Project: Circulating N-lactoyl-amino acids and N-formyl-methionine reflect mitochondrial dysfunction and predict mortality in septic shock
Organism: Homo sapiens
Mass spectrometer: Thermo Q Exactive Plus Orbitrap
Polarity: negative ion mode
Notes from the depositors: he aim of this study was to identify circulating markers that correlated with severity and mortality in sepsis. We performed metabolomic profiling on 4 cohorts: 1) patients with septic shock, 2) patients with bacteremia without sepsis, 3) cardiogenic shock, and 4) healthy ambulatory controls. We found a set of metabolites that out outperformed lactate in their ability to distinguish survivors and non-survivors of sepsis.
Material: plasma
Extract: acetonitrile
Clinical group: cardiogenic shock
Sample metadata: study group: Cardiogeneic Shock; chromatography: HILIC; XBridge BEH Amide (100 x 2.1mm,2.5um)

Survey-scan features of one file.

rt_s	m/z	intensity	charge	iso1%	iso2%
483	359.093	4.8e4	-	-	-
484	195.086	2.7e5	1	6	-
484	337.111	1.4e5	1	10	-
484	327.177	6.2e4	-	-	-
484	375.067	6.0e4	-	-	-
484	178.060	5.2e4	-	-	-
484	171.075	4.1e4	-	-	-
485	277.090	1.6e5	-	-	-
485	156.078	7.9e4	-	-	-
485	451.201	6.4e4	-	-	-
485	419.114	5.7e4	-	-	-
485	258.082	5.6e4	-	-	-
485	353.085	4.5e4	-	-	-
486	369.198	2.8e5	1	13	-
486	293.064	1.4e5	-	-	-
486	271.082	1.4e5	-	-	-
486	305.048	1.2e5	-	-	-
486	347.216	1.1e5	-	-	-
486	174.102	9.4e4	-	-	-
486	231.063	4.7e4	-	-	-
486	216.135	4.6e4	-	-	-
486	467.175	4.5e4	-	-	-
486	211.060	4.2e4	-	-	-
486	385.172	4.2e4	-	-	-
486	487.177	4.0e4	-	-	-
486	521.328	3.6e4	-	-	-
488	128.035	8.3e4	-	-	-
488	299.170	4.6e4	-	-	-
488	136.052	4.5e4	-	-	-
489	145.062	3.6e5	-	-	-
489	119.035	3.6e5	-	-	-
489	341.192	2.2e5	1	15	-
489	145.092	1.2e5	-	-	-
489	189.125	9.0e4	-	-	-
489	145.106	4.9e4	-	-	-
489	423.195	4.2e4	-	-	-
490	154.062	6.7e5	1	8	-
490	118.051	8.9e4	-	-	-
490	344.004	7.2e4	-	-	-
490	333.079	6.9e4	-	-	-
490	331.100	5.7e4	-	-	-
490	321.060	5.2e4	-	-	-
490	361.111	4.8e4	-	-	-
490	112.015	4.5e4	-	-	-
490	197.093	3.9e4	-	-	-
490	241.117	3.9e4	-	-	-
491	313.090	1.1e5	-	-	-
491	230.076	9.0e4	-	-	-
491	243.075	5.6e4	-	-	-
491	186.077	4.5e4	-	-	-
492	185.091	2.3e5	1	7	6
492	293.176	1.6e5	1	22	-
492	146.966	9.1e4	-	-	-
492	265.057	8.1e4	-	-	-
492	325.162	7.8e4	-	-	-
492	331.182	5.9e4	-	-	-
492	229.081	5.8e4	-	-	-
492	203.057	4.1e4	-	-	-
494	319.064	7.2e5	-	-	-
494	227.102	2.9e5	1	10	-
494	313.186	1.8e5	-	-	-
494	104.036	7.8e4	-	-	-
494	247.166	6.7e4	-	-	-
494	320.063	6.7e4	-	-	-
494	115.015	5.3e4	-	-	-
494	309.105	4.3e4	-	-	-
494	397.041	4.0e4	-	-	-
494	127.051	3.9e4	-	-	-
495	267.094	8.3e4	-	-	-
506	114.020	1.3e5	-	-	-
508	278.001	5.1e4	-	-	-
509	344.959	4.3e4	-	-	-
514	173.130	1.7e5	-	-	-
518	191.011	4.7e4	-	-	-
524	91.030	1.9e5	-	-	-
532	191.011	7.5e4	-	-	-
532	344.013	7.2e4	-	-	-
532	191.027	6.8e4	-	-	-
532	465.991	5.2e4	-	-	-
533	112.012	4.6e4	-	-	-
533	343.784	3.9e4	-	-	-
539	343.978	7.9e4	-	-	-
541	343.974	1.0e5	-	-	-
541	543.968	3.8e4	-	-	-
541	485.936	3.8e4	-	-	-
543	425.998	1.9e5	1	16	-
543	508.001	7.7e4	-	-	-
544	273.891	6.9e4	-	-	-
544	710.979	4.6e4	1	36	-
546	344.017	9.0e4	-	-	-
546	191.029	8.0e4	-	-	-
546	300.005	5.2e4	-	-	-
548	688.997	5.4e4	-	-	-
548	344.204	4.3e4	-	-	-
549	111.009	7.7e5	-	-	-
549	463.954	8.0e4	-	-	-
549	209.030	3.9e4	-	-	-
549	523.975	3.6e4	-	-	-
550	190.036	1.9e5	1	8	-
550	294.994	9.6e4	-	-	-
550	461.965	7.5e4	-	-	-
553	190.932	5.2e4	-	-	-
553	343.783	4.0e4	-	-	-
559	200.986	1.4e5	-	-	-
559	105.047	4.5e4	-	-	-
561	191.012	7.9e4	-	-	-
565	116.929	6.5e5	-	-	-
568	191.013	5.5e4	-	-	-
572	89.025	8.1e5	-	-	-
578	116.929	7.7e5	-	-	-
608	91.030	1.6e5	-	-	-
613	122.025	7.7e4	-	-	-
625	122.025	8.4e4	-	-	-
628	116.929	7.5e5	-	-	-
628	345.015	4.9e4	-	-	-
630	91.030	1.5e5	-	-	-
640	122.025	8.0e4	-	-	-
642	328.985	5.7e4	-	-	-
650	247.990	5.8e4	-	-	-
653	91.030	1.3e5	-	-	-
655	122.025	8.3e4	-	-	-
658	380.935	4.0e4	-	-	-
659	364.961	5.7e4	-	-	-
661	387.027	4.1e4	-	-	-
663	122.025	8.2e4	-	-	-
667	194.947	5.2e4	-	-	-
671	156.991	5.1e5	-	-	-
671	305.023	1.0e5	-	-	-
673	298.932	7.4e4	-	-	-
677	91.030	1.3e5	-	-	-
678	78.959	3.2e5	-	-	-
683	178.973	3.6e5	-	-	-
683	260.976	1.3e5	-	-	-
683	282.958	1.2e5	-	-	-
683	122.025	8.2e4	-	-	-
694	91.030	1.2e5	-	-	-
695	78.959	3.3e5	-	-	-
698	223.020	1.6e5	-	-	-
699	74.025	6.4e4	-	-	-
706	91.030	1.2e5	-	-	-
707	191.011	3.9e4	-	-	-
708	216.929	5.8e4	-	-	-
719	117.019	6.6e4	-	-	-
723	191.011	4.6e4	-	-	-
737	91.030	1.2e5	-	-	-
752	174.947	2.3e5	-	-	-
752	191.011	4.7e4	-	-	-
768	191.011	4.5e4	-	-	-
788	116.973	4.3e4	-	-	-
789	91.030	1.1e5	-	-	-
794	74.025	6.4e4	-	-	-
810	273.891	1.5e5	-	-	-
810	255.881	6.3e4	-	-	-
814	143.916	1.8e5	-	-	-
817	252.925	7.6e4	-	-	-
818	196.904	1.8e5	-	-	-
818	99.926	8.6e4	-	-	-
821	234.914	4.7e4	-	-	-
821	191.011	3.9e4	-	-	-
822	91.030	1.2e5	-	-	-
822	270.889	4.0e4	-	-	-
823	195.906	7.6e5	-	-	-
823	192.911	2.3e5	-	-	-
823	284.920	5.6e4	-	-	-
829	272.884	7.1e5	-	-	-
829	273.883	1.4e5	-	-	-
830	350.861	1.3e5	-	-	-
832	173.958	5.1e5	-	-	-
832	135.030	4.4e4	-	-	-
835	117.929	3.1e5	-	-	-
836	274.881	6.5e4	-	-	-
838	114.934	1.5e5	-	-	-
838	91.030	1.1e5	-	-	-
838	118.927	8.1e4	-	-	-
838	135.030	4.9e4	-	-	-
842	292.946	2.0e5	-	-	-
843	91.030	1.2e5	-	-	-
843	233.924	1.1e5	-	-	-
843	233.978	6.9e4	-	-	-
843	234.976	6.3e4	-	-	-
843	196.910	5.5e4	-	-	-
844	90.010	1.3e5	-	-	-
844	132.020	5.8e4	-	-	-
846	74.025	6.3e4	-	-	-
848	293.176	4.0e5	1	19	-
848	248.974	1.5e5	-	-	-
848	234.922	7.7e4	-	-	-
848	467.141	5.8e4	1	27	-
851	100.004	7.0e4	-	-	-
852	220.971	1.2e5	-	-	-
852	122.025	1.1e5	-	-	-
852	199.171	6.6e4	-	-	-
852	77.016	4.6e4	-	-	-
854	265.148	1.3e5	-	-	-
854	227.202	9.1e4	-	-	-
854	297.153	5.5e4	-	-	-
854	94.030	5.1e4	-	-	-
854	222.968	4.9e4	-	-	-
854	226.951	3.8e4	-	-	-
854	297.244	3.7e4	-	-	-
